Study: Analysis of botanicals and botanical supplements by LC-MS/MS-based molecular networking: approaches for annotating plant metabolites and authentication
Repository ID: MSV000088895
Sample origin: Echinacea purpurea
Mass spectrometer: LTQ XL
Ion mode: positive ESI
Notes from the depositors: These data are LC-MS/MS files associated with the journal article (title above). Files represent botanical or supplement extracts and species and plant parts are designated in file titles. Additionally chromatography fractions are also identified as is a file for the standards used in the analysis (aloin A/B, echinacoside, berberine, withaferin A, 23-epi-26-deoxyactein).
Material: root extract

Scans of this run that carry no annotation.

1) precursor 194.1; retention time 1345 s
{"ions": [[66.8, 53], [80.9, 73], [90.9, 47], [92.9, 64], [95.0, 693], [121.1, 1000], [138.0, 673], [176.1, 80], [179.1, 78], [193.9, 80]]}

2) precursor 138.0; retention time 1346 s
{"ions": [[66.8, 45], [67.9, 66], [69.1, 110], [70.9, 55], [78.9, 126], [80.4, 73], [81.9, 700], [83.0, 48], [91.0, 98], [92.8, 289], [94.9, 494], [95.9, 1000], [109.0, 204], [110.0, 139], [120.9, 507], [123.0, 84], [138.0, 612]]}

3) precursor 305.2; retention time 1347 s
{"ions": [[122.9, 67], [145.1, 64], [147.0, 212], [151.1, 94], [163.1, 148], [172.3, 71], [173.1, 83], [189.1, 72], [190.2, 112], [191.1, 78], [205.1, 102], [206.2, 71], [217.0, 97], [224.1, 613], [231.1, 427], [241.1, 994], [242.4, 97], [243.4, 115], [245.2, 475], [246.3, 117], [247.2, 93], [249.2, 298], [258.2, 112], [259.2, 371], [263.0, 138], [269.2, 521], [270.3, 107], [271.0, 150], [273.0, 302], [276.3, 128], [277.1, 146], [286.2, 67], [287.1, 1000], [288.8, 79], [290.2, 193], [305.2, 517]]}

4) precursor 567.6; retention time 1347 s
{"ions": [[199.7, 108], [223.1, 100], [263.5, 230], [277.2, 122], [291.2, 102], [293.0, 250], [307.2, 229], [310.3, 177], [311.2, 135], [337.1, 156], [345.2, 109], [360.2, 150], [367.2, 96], [379.3, 166], [391.5, 235], [403.3, 96], [434.6, 153], [437.1, 150], [447.7, 252], [449.4, 184], [464.3, 209], [465.3, 449], [473.5, 134], [479.7, 347], [480.4, 152], [493.2, 115], [494.2, 151], [495.3, 166], [505.2, 207], [507.5, 551], [509.4, 153], [521.3, 407], [523.4, 318], [531.4, 118], [549.4, 1000], [558.4, 110]]}

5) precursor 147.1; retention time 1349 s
{"ions": [[66.8, 42], [80.8, 53], [90.9, 242], [104.9, 918], [105.8, 127], [118.9, 1000], [147.0, 200]]}

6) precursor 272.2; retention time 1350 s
{"ions": [[105.0, 42], [116.9, 208], [128.9, 73], [131.0, 422], [143.0, 49], [144.9, 119], [156.2, 44], [157.0, 131], [159.1, 85], [171.0, 400], [173.0, 727], [181.0, 80], [199.1, 1000], [202.1, 86], [216.1, 171], [230.1, 42], [244.2, 64], [254.2, 49]]}

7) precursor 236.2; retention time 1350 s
{"ions": [[71.0, 80], [78.9, 136], [80.9, 848], [86.0, 224], [87.9, 281], [91.0, 138], [92.9, 236], [94.9, 147], [104.9, 96], [106.9, 381], [116.9, 287], [119.0, 314], [121.0, 256], [122.8, 780], [124.9, 55], [130.0, 93], [131.1, 78], [135.0, 236], [140.0, 62], [144.9, 455], [147.0, 91], [148.9, 996], [152.0, 76], [162.3, 145], [163.0, 393], [166.9, 1000], [168.0, 106], [179.0, 55], [180.1, 159], [190.1, 128], [194.1, 381], [206.1, 80], [208.1, 82], [218.0, 915], [221.1, 88], [236.2, 65]]}

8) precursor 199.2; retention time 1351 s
{"ions": [[106.9, 51], [129.0, 134], [142.9, 208], [156.9, 516], [158.0, 80], [166.0, 62], [170.0, 78], [171.0, 1000], [181.1, 417], [184.0, 162], [199.0, 95]]}

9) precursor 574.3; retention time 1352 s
{"ions": [[210.1, 228], [221.0, 60], [233.1, 61], [245.1, 43], [271.2, 57], [273.1, 41], [279.1, 40], [311.1, 53], [490.3, 1000], [555.6, 68], [556.3, 122]]}

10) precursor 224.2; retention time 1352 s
{"ions": [[66.9, 91], [68.9, 481], [71.9, 131], [73.8, 794], [79.0, 115], [80.9, 221], [82.9, 541], [84.0, 44], [90.8, 146], [92.9, 202], [94.9, 309], [99.8, 134], [105.0, 228], [106.9, 376], [108.9, 605], [116.0, 42], [122.9, 303], [124.9, 123], [133.1, 1000], [140.0, 108], [142.0, 131], [151.0, 962], [154.1, 66], [156.0, 334], [168.1, 631], [170.0, 72], [182.2, 223], [195.9, 52], [224.2, 188]]}

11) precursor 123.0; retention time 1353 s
{"ions": [[56.8, 24], [66.9, 21], [80.9, 195], [94.8, 146], [105.0, 29], [107.9, 21], [123.0, 1000]]}

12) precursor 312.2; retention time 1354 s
{"ions": [[133.1, 126], [170.0, 127], [173.1, 173], [179.9, 156], [182.2, 305], [196.9, 209], [206.1, 251], [210.9, 188], [213.0, 223], [215.1, 136], [227.7, 236], [232.0, 131], [236.1, 164], [237.0, 208], [238.1, 287], [242.1, 350], [250.2, 345], [253.1, 171], [254.1, 222], [256.1, 412], [257.4, 242], [262.2, 176], [266.1, 448], [269.1, 212], [270.2, 411], [271.1, 272], [275.4, 329], [280.2, 131], [284.2, 794], [285.2, 209], [292.1, 287], [294.2, 1000], [295.2, 227], [297.0, 137], [303.7, 174], [312.3, 922]]}

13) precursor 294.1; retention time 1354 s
{"ions": [[105.0, 61], [106.9, 49], [121.0, 56], [123.0, 57], [147.0, 154], [159.0, 64], [162.9, 106], [165.0, 62], [177.0, 67], [181.0, 59], [189.2, 90], [191.2, 49], [193.2, 161], [203.1, 55], [205.1, 65], [208.9, 49], [209.9, 117], [215.2, 118], [217.1, 53], [219.2, 81], [221.1, 58], [223.2, 203], [233.0, 56], [237.1, 107], [247.2, 162], [248.1, 56], [249.2, 87], [250.8, 88], [252.0, 61], [256.5, 47], [257.4, 60], [266.2, 52], [275.1, 1000], [276.1, 385], [279.2, 150], [294.0, 76]]}

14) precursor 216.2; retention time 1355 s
{"ions": [[90.9, 75], [95.8, 86], [104.9, 90], [107.0, 205], [116.9, 260], [119.0, 137], [129.0, 448], [131.0, 266], [132.0, 93], [133.0, 172], [142.9, 480], [145.0, 292], [145.9, 347], [147.0, 199], [148.0, 64], [155.9, 61], [157.0, 370], [159.4, 151], [160.0, 746], [161.0, 208], [162.0, 165], [170.1, 106], [171.0, 861], [172.1, 82], [173.0, 314], [174.0, 510], [175.1, 309], [181.1, 140], [187.0, 129], [188.0, 1000], [189.1, 536], [198.1, 965], [199.1, 857], [201.1, 118], [214.0, 71], [216.1, 368]]}

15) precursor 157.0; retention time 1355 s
{"ions": [[115.0, 62], [128.0, 88], [128.9, 1000], [142.0, 444], [157.0, 292]]}

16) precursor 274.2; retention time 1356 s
{"ions": [[116.9, 341], [118.0, 357], [118.9, 143], [129.0, 143], [130.1, 120], [131.0, 492], [131.9, 673], [132.9, 319], [143.0, 110], [145.0, 174], [146.0, 135], [146.9, 189], [157.1, 107], [159.0, 284], [160.9, 159], [172.1, 155], [173.1, 579], [174.0, 823], [175.0, 946], [183.2, 96], [190.1, 133], [198.9, 119], [200.0, 379], [201.0, 639], [204.2, 123], [206.1, 100], [216.4, 145], [217.0, 446], [218.1, 1000], [232.0, 104], [232.9, 112], [245.3, 151], [246.2, 448], [256.1, 343], [264.9, 99], [274.1, 228]]}

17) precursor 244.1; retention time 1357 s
{"ions": [[90.9, 156], [105.0, 74], [115.8, 58], [116.9, 453], [127.9, 57], [128.9, 183], [130.0, 121], [130.9, 228], [132.0, 67], [132.9, 41], [143.0, 277], [145.0, 789], [145.9, 99], [147.0, 61], [148.0, 64], [156.9, 60], [160.1, 49], [160.9, 49], [171.1, 343], [172.2, 59], [173.0, 109], [174.0, 228], [186.1, 48], [188.0, 1000], [201.4, 73], [202.1, 207], [216.1, 213], [226.0, 58], [244.2, 137]]}

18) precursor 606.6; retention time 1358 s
{"ions": [[214.9, 46], [283.3, 51], [311.0, 40], [342.2, 192], [358.4, 42], [361.4, 51], [384.0, 78], [397.3, 56], [402.4, 48], [411.4, 150], [459.4, 41], [462.4, 130], [472.2, 44], [475.9, 54], [477.4, 68], [483.3, 45], [486.4, 493], [489.3, 40], [492.2, 93], [501.5, 59], [504.3, 69], [507.4, 76], [508.3, 76], [518.6, 70], [519.4, 80], [522.4, 40], [533.3, 188], [546.4, 140], [547.5, 53], [548.6, 152], [549.8, 76], [570.8, 82], [574.2, 167], [588.4, 1000], [597.3, 60], [606.4, 61]]}

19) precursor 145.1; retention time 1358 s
{"ions": [[90.8, 58], [103.8, 609], [104.9, 106], [116.9, 1000], [130.0, 153], [145.1, 409]]}

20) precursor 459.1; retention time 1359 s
{"ions": [[219.1, 109], [243.1, 89], [247.2, 43], [257.2, 56], [259.0, 60], [267.1, 80], [269.1, 73], [271.1, 106], [284.1, 53], [285.1, 277], [287.2, 112], [295.2, 80], [312.0, 280], [313.2, 133], [320.2, 99], [330.2, 75], [358.3, 137], [385.4, 271], [386.2, 1000], [403.3, 255], [441.3, 192]]}

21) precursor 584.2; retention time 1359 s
{"ions": [[207.1, 64], [221.1, 61], [231.1, 107], [232.3, 61], [233.1, 276], [247.0, 73], [249.1, 123], [251.1, 90], [257.1, 71], [258.1, 57], [259.1, 68], [271.2, 78], [274.2, 72], [275.1, 101], [277.1, 105], [283.1, 96], [287.2, 58], [293.1, 92], [294.2, 78], [295.2, 65], [303.2, 66], [307.3, 52], [309.2, 100], [311.2, 66], [320.2, 416], [321.2, 56], [323.1, 67], [325.2, 73], [335.3, 71], [336.2, 55], [339.2, 58], [380.2, 90], [440.4, 149], [500.3, 1000], [565.4, 110], [566.5, 86]]}

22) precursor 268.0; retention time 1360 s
{"ions": [[109.0, 60], [122.9, 99], [127.8, 75], [128.9, 287], [140.1, 86], [141.1, 732], [143.0, 67], [151.9, 82], [153.2, 304], [153.9, 1000], [165.1, 52], [167.0, 427], [168.3, 68], [169.1, 704], [170.1, 53], [171.0, 73], [183.1, 54], [184.1, 154], [185.1, 63], [194.1, 88], [195.0, 514], [197.1, 183], [198.1, 55], [209.1, 79], [210.1, 65], [211.1, 79], [212.1, 549], [224.2, 56], [225.1, 79], [238.1, 72], [239.1, 342], [240.0, 281], [241.3, 61], [249.1, 234], [250.1, 181], [268.2, 104]]}

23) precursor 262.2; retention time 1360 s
{"ions": [[76.9, 41], [78.9, 94], [80.9, 136], [87.9, 58], [91.0, 198], [92.9, 347], [104.8, 162], [106.9, 347], [118.9, 124], [121.0, 188], [128.9, 44], [131.0, 52], [132.8, 370], [136.0, 55], [142.1, 66], [145.0, 54], [146.9, 517], [149.1, 1000], [156.1, 48], [156.9, 55], [161.0, 52], [174.0, 46], [175.0, 587], [181.0, 73], [188.3, 42], [189.1, 125], [192.1, 246], [206.1, 102], [220.1, 98], [234.0, 46], [244.3, 211], [247.2, 51], [262.1, 77]]}

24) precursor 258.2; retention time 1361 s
{"ions": [[90.8, 51], [105.0, 64], [116.9, 529], [128.0, 49], [129.1, 66], [129.9, 87], [142.9, 308], [144.9, 1000], [160.0, 48], [161.0, 47], [170.9, 390], [173.1, 45], [188.0, 614], [202.2, 97], [216.0, 47], [230.0, 203]]}

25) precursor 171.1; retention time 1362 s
{"ions": [[114.9, 43], [125.0, 51], [127.8, 271], [128.9, 184], [142.9, 1000], [153.0, 236], [156.0, 77], [170.9, 83]]}

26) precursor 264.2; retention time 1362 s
{"ions": [[105.0, 150], [107.0, 126], [109.0, 61], [118.9, 130], [120.8, 63], [131.0, 154], [133.0, 267], [135.0, 99], [144.9, 346], [147.0, 187], [148.9, 319], [151.0, 40], [163.0, 144], [173.0, 273], [191.0, 1000], [222.0, 118], [236.0, 44], [246.2, 360], [264.1, 45]]}

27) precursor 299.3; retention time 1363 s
{"ions": [[99.0, 324], [117.1, 103], [122.9, 62], [151.0, 56], [158.7, 47], [163.1, 84], [171.1, 46], [183.0, 48], [190.9, 123], [197.0, 84], [209.0, 46], [211.1, 83], [213.1, 86], [225.1, 85], [237.0, 49], [238.2, 245], [239.1, 75], [241.1, 182], [242.4, 82], [248.2, 43], [253.0, 279], [254.2, 701], [255.1, 134], [256.1, 160], [257.1, 75], [262.3, 58], [263.1, 112], [268.2, 924], [269.0, 74], [271.2, 663], [272.3, 65], [277.7, 44], [281.0, 1000], [282.4, 403], [284.3, 110], [299.2, 248]]}

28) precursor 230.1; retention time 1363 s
{"ions": [[90.9, 420], [104.9, 79], [115.1, 74], [116.0, 139], [128.2, 77], [128.9, 576], [130.9, 1000], [131.9, 247], [133.0, 79], [145.9, 477], [147.0, 71], [155.9, 137], [157.0, 292], [158.9, 86], [160.0, 72], [173.0, 93], [174.0, 862], [188.1, 170], [202.1, 172]]}

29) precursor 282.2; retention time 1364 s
{"ions": [[128.0, 58], [129.0, 119], [141.0, 404], [143.0, 62], [151.8, 69], [152.9, 83], [153.9, 530], [156.0, 67], [157.1, 80], [167.0, 429], [169.0, 517], [170.0, 59], [171.0, 85], [178.9, 91], [182.1, 102], [183.0, 71], [184.0, 219], [185.1, 188], [194.2, 121], [195.0, 340], [196.0, 43], [197.0, 151], [198.1, 72], [209.1, 46], [210.1, 129], [211.0, 75], [212.0, 1000], [214.1, 46], [224.1, 84], [225.2, 77], [226.2, 71], [240.2, 45], [254.1, 182], [264.2, 174], [267.1, 92], [282.2, 65]]}

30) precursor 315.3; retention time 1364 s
{"ions": [[187.1, 130], [254.2, 1000], [297.2, 109]]}

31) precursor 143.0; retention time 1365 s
{"ions": [[114.9, 77], [124.9, 62], [127.0, 141], [127.8, 1000], [142.9, 284]]}

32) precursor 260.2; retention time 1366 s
{"ions": [[90.9, 92], [105.0, 157], [116.9, 63], [118.9, 159], [131.0, 232], [142.0, 44], [143.0, 41], [144.9, 525], [146.9, 1000], [154.0, 113], [155.0, 67], [172.9, 901], [174.9, 51], [190.1, 131], [232.2, 51], [242.0, 146]]}

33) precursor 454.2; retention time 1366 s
{"ions": [[145.0, 150], [173.0, 492], [191.1, 84], [246.2, 65], [264.2, 1000], [418.3, 51], [435.4, 55], [436.3, 312]]}

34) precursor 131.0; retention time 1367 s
{"ions": [[74.0, 67], [74.9, 28], [90.8, 454], [96.9, 40], [102.9, 305], [114.9, 33], [115.9, 196], [129.1, 18], [130.9, 1000]]}

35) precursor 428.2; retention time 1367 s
{"ions": [[129.0, 93], [165.0, 144], [168.0, 151], [186.0, 307], [192.1, 84], [202.0, 176], [203.0, 115], [205.1, 108], [215.1, 175], [226.2, 134], [227.1, 278], [228.1, 202], [229.1, 168], [230.1, 589], [239.1, 174], [240.0, 157], [241.1, 330], [242.1, 167], [243.1, 229], [252.2, 174], [253.2, 285], [254.1, 146], [255.1, 235], [257.1, 158], [265.0, 148], [266.0, 99], [267.2, 281], [268.0, 115], [269.1, 184], [270.2, 103], [279.1, 152], [281.3, 209], [283.1, 182], [296.2, 91], [327.2, 91], [410.2, 1000]]}

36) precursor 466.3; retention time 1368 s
{"ions": [[144.9, 54], [170.9, 89], [246.2, 77], [260.2, 137], [264.2, 495], [278.1, 813], [448.2, 1000], [456.9, 44]]}

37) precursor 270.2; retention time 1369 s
{"ions": [[90.9, 48], [104.9, 47], [114.9, 52], [117.0, 92], [127.8, 102], [128.9, 933], [130.9, 46], [139.9, 68], [141.0, 157], [142.9, 672], [154.0, 79], [155.0, 160], [156.1, 89], [156.9, 43], [167.0, 54], [168.9, 603], [171.0, 582], [172.0, 43], [179.0, 314], [182.1, 77], [186.1, 74], [196.1, 55], [197.0, 1000], [199.1, 67], [214.1, 318], [228.1, 98], [242.2, 175], [252.0, 121], [270.1, 80]]}

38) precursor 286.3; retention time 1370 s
{"ions": [[91.0, 197], [104.9, 88], [116.9, 339], [118.9, 141], [129.0, 426], [130.9, 1000], [142.0, 91], [142.9, 387], [145.1, 462], [147.1, 79], [154.9, 80], [156.1, 66], [157.0, 424], [171.1, 722], [172.2, 59], [173.0, 406], [174.1, 76], [174.9, 121], [178.2, 64], [181.0, 91], [184.0, 67], [188.0, 114], [192.1, 78], [198.1, 132], [199.0, 283], [201.1, 70], [204.1, 100], [206.1, 77], [216.0, 832], [218.2, 90], [230.0, 168], [241.2, 65], [244.0, 180], [258.2, 491], [268.3, 60], [286.4, 92]]}

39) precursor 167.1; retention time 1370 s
{"ions": [[56.8, 438], [66.0, 109], [66.9, 86], [67.8, 616], [70.9, 65], [94.9, 371], [96.8, 65], [99.9, 177], [102.0, 68], [106.9, 187], [108.9, 165], [109.9, 76], [110.9, 212], [121.0, 153], [122.9, 323], [123.9, 107], [125.0, 248], [126.0, 109], [139.0, 242], [149.0, 545], [152.0, 1000], [167.1, 121]]}

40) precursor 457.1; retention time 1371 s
{"ions": [[146.9, 107], [168.9, 42], [177.0, 441], [178.9, 325], [215.1, 68], [257.2, 52], [267.1, 62], [283.2, 73], [285.2, 48], [290.2, 255], [291.2, 118], [310.1, 61], [311.2, 107], [313.2, 58], [327.1, 46], [328.2, 177], [355.0, 1000], [356.1, 42], [383.1, 75], [384.1, 444], [401.3, 216], [438.7, 78], [439.4, 128]]}
